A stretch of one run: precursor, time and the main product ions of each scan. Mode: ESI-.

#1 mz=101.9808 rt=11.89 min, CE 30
strong (>30%): 54.000 70.423 88.642

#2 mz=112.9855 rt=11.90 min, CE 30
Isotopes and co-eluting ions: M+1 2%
strong (>30%): 50.082 102.677

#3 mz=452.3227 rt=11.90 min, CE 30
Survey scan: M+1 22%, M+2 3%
strong (>30%): 362.291 406.268 407.278 452.322
medium (5-30%): 91.003 109.023 223.001 410.708

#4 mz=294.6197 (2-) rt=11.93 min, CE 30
strong (>30%): 79.957 294.619 360.221
medium (5-30%): 149.061 229.018
weak (<5%): 68.305 68.309 80.965 94.593 96.960 97.436 97.441 165.055 361.226

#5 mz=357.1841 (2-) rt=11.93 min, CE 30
strong (>30%): 357.183
medium (5-30%): 75.009 85.029 113.024 539.340
weak (<5%): 57.034 69.536 79.958 97.438 116.501 256.317 465.042 521.327 540.343

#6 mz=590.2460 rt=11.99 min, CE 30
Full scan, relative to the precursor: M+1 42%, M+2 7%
strong (>30%): 510.289
medium (5-30%): 360.222 511.291

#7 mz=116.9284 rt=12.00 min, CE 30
strong (>30%): 68.123 97.440
medium (5-30%): 50.649 77.056 85.087 90.471 104.692 108.767

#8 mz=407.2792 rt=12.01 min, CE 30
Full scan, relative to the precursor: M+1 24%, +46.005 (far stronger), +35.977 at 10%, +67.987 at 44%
strong (>30%): 407.280
weak (<5%): 389.269

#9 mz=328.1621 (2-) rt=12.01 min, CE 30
strong (>30%): 328.162
medium (5-30%): 68.001 68.005 75.009 85.029 96.960 97.441 481.298 581.314
weak (<5%): 59.014 111.844 113.024 139.945 151.571

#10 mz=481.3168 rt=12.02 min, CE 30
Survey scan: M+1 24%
strong (>30%): 481.322
medium (5-30%): 96.960 142.933 209.869 323.102

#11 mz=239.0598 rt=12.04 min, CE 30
strong (>30%): 223.028
medium (5-30%): 91.022 224.029

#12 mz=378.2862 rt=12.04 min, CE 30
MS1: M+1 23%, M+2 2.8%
strong (>30%): 173.160 192.798 199.084 203.155 227.003 321.774

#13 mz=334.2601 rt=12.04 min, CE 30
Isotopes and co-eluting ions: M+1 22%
strong (>30%): 59.909 59.958 78.037 82.908 82.920 153.930

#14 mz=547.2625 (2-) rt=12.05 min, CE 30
strong (>30%): 253.083 547.261 795.475
medium (5-30%): 88.040 97.439 137.036 138.056 153.067 181.062 209.056 299.070 524.269 524.769 796.479

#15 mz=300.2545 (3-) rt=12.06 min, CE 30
strong (>30%): 300.254
medium (5-30%): 71.014 208.207
weak (<5%): 79.292 97.442 99.926 107.113 113.146 128.122 214.478 238.457 459.330

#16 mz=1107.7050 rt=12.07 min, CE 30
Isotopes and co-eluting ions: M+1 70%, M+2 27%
strong (>30%): 553.338
medium (5-30%): 554.341
weak (<5%): 373.274

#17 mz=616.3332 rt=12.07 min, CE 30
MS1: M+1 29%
strong (>30%): 61.988

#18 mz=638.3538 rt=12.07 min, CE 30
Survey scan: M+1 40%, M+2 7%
strong (>30%): 84.009 553.338
medium (5-30%): 61.988 554.341

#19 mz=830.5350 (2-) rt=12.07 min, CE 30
strong (>30%): 553.338
medium (5-30%): 554.341
weak (<5%): 373.274 555.344

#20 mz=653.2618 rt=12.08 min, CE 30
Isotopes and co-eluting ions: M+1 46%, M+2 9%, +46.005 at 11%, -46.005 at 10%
strong (>30%): 607.257
medium (5-30%): 608.260 653.261
weak (<5%): 116.928 463.217

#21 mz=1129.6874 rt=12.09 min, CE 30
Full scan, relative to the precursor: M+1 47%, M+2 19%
strong (>30%): 395.256 413.267 553.338 575.320 1129.687
medium (5-30%): 373.277 414.271 455.277 457.257 467.282 576.321
weak (<5%): 391.287 396.260 554.341

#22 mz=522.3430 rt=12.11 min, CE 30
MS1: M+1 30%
strong (>30%): 84.009 522.348
medium (5-30%): 96.960 406.804

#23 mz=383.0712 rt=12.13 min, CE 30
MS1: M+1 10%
strong (>30%): 62.046 68.998 129.150 180.005 214.754 233.221 383.074

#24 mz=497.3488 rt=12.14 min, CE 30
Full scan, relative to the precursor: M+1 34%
strong (>30%): 67.924 67.929 96.960 497.348
medium (5-30%): 50.064 64.077

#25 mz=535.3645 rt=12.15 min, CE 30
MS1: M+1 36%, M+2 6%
strong (>30%): 535.368
medium (5-30%): 85.934 124.969 274.862 274.891
weak (<5%): 132.869

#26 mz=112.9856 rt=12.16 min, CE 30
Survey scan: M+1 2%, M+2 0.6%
strong (>30%): 53.223 54.330 70.318 81.938 84.952 100.864

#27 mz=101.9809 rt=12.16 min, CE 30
strong (>30%): 67.901 97.438
medium (5-30%): 58.512 71.313 91.311 97.444

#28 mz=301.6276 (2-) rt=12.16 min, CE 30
strong (>30%): 79.957 301.627 360.221
medium (5-30%): 361.226
weak (<5%): 50.965 58.852 70.632 80.965 143.900 152.740 163.076 163.493 205.880 479.272

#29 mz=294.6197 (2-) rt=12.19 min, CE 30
strong (>30%): 294.619 360.221
medium (5-30%): 79.957 149.061 229.018 361.223
weak (<5%): 80.965 96.960 165.055 227.129 318.176

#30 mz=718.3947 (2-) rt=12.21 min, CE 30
strong (>30%): 577.374 657.331 779.480
medium (5-30%): 113.024 481.299 578.379 658.334 780.484
weak (<5%): 559.362 659.328 781.485

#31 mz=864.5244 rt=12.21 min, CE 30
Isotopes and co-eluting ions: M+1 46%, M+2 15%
strong (>30%): 779.480 780.485
medium (5-30%): 71.014 109.100 359.398 382.699 388.741 507.493 772.619 849.796

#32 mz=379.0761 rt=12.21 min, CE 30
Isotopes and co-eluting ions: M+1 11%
strong (>30%): 199.020 219.026 239.032 259.038 279.045 299.051 319.057 379.076
medium (5-30%): 171.025 175.036 191.031 195.043 339.064 359.070

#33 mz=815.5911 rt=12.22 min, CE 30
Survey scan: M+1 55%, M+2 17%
strong (>30%): 407.280
medium (5-30%): 408.283 815.590

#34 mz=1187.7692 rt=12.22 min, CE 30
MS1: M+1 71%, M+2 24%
strong (>30%): 779.480
medium (5-30%): 780.483

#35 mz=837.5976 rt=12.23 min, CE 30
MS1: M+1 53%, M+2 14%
strong (>30%): 407.280 837.597
medium (5-30%): 93.065 408.283 429.262
weak (<5%): 343.264 363.290

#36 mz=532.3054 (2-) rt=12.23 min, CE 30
strong (>30%): 328.162
medium (5-30%): 75.009 85.029 96.960 97.438 97.443 328.664 481.298
weak (<5%): 581.309

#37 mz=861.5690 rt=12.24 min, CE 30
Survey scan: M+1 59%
strong (>30%): 453.231
medium (5-30%): 96.960 454.235

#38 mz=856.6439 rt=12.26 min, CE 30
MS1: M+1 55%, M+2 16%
strong (>30%): 448.306
medium (5-30%): 74.025 449.310

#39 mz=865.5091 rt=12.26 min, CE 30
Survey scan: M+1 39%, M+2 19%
strong (>30%): 821.498 822.493
medium (5-30%): 64.022 67.000 70.043 101.024 153.874 170.824 565.155 598.289 683.956 832.463

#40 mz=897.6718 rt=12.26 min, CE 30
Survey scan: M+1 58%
strong (>30%): 448.306
medium (5-30%): 74.025 449.309

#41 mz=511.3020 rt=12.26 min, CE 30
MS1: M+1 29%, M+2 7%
strong (>30%): 61.988
medium (5-30%): 448.307

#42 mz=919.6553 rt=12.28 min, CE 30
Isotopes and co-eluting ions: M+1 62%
strong (>30%): 74.025 448.307 919.656
medium (5-30%): 386.306 449.310 470.293
weak (<5%): 448.244 471.243 651.031 772.614

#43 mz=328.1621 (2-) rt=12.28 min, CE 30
strong (>30%): 96.960 328.162
medium (5-30%): 75.009 85.029 113.024 481.300 482.299 581.313
weak (<5%): 59.014 71.014 95.014 97.435 97.442 582.313

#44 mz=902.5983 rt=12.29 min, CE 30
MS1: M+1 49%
strong (>30%): 96.960 453.231
medium (5-30%): 454.237
weak (<5%): 450.312 772.688

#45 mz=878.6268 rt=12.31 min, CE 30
strong (>30%): 74.025 448.307 878.623
medium (5-30%): 63.942 70.023 168.823 319.203 330.956 452.277 470.289 609.639

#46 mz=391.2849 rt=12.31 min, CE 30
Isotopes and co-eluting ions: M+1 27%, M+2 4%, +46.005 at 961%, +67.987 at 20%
strong (>30%): 391.285
weak (<5%): 391.178 391.368 391.391

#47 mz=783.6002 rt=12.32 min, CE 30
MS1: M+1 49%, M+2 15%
strong (>30%): 391.285
medium (5-30%): 392.288 409.295 783.600

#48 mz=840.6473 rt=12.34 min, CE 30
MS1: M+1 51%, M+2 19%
strong (>30%): 448.306
medium (5-30%): 74.025 449.312 625.679 772.677
weak (<5%): 63.965 180.133 506.386 534.159

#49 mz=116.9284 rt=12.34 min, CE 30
strong (>30%): 97.436 97.443
medium (5-30%): 65.054 70.460 74.467 75.170

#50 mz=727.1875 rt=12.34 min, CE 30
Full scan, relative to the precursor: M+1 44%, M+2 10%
strong (>30%): 94.028 141.110 184.928 233.987 463.413 688.605

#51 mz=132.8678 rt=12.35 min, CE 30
strong (>30%): 68.053 97.439
medium (5-30%): 67.796 68.049 75.919

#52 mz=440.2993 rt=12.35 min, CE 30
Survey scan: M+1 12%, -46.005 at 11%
strong (>30%): 394.294
medium (5-30%): 74.012 160.975 222.813 392.287 422.102

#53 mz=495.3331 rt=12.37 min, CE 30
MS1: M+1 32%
strong (>30%): 495.336
medium (5-30%): 55.039 96.960 451.342 477.321
weak (<5%): 119.140 226.978 279.937

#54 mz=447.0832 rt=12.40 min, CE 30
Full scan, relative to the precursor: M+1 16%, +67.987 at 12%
strong (>30%): 74.025
medium (5-30%): 386.306 447.082
weak (<5%): 241.028 281.040 321.053

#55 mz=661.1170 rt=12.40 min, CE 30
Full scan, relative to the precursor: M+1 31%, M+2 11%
strong (>30%): 121.029 209.045 593.130
medium (5-30%): 165.019 571.085 594.133
weak (<5%): 65.906 122.033 313.071 661.119

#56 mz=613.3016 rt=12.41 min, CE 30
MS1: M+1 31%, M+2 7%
strong (>30%): 311.137 323.138 613.296
medium (5-30%): 120.081 257.166 279.147 363.131 364.140 365.147 488.216
weak (<5%): 312.140 319.140 324.137 444.226

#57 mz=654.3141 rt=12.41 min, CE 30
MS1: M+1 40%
strong (>30%): 61.988
medium (5-30%): 257.167 591.318

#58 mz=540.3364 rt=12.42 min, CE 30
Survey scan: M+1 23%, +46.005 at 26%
strong (>30%): 540.336
medium (5-30%): 60.040
weak (<5%): 79.957 113.967 161.114

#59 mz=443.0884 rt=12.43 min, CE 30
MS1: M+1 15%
strong (>30%): 219.042 243.026 263.032 283.039 303.045 323.051 343.057 363.063 383.070 443.088
medium (5-30%): 199.036 215.031 223.020 239.048

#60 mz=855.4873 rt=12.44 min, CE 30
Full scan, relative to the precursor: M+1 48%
strong (>30%): 281.738 608.324 772.617 809.441

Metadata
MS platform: Thermo Scientific Q Exactive Plus
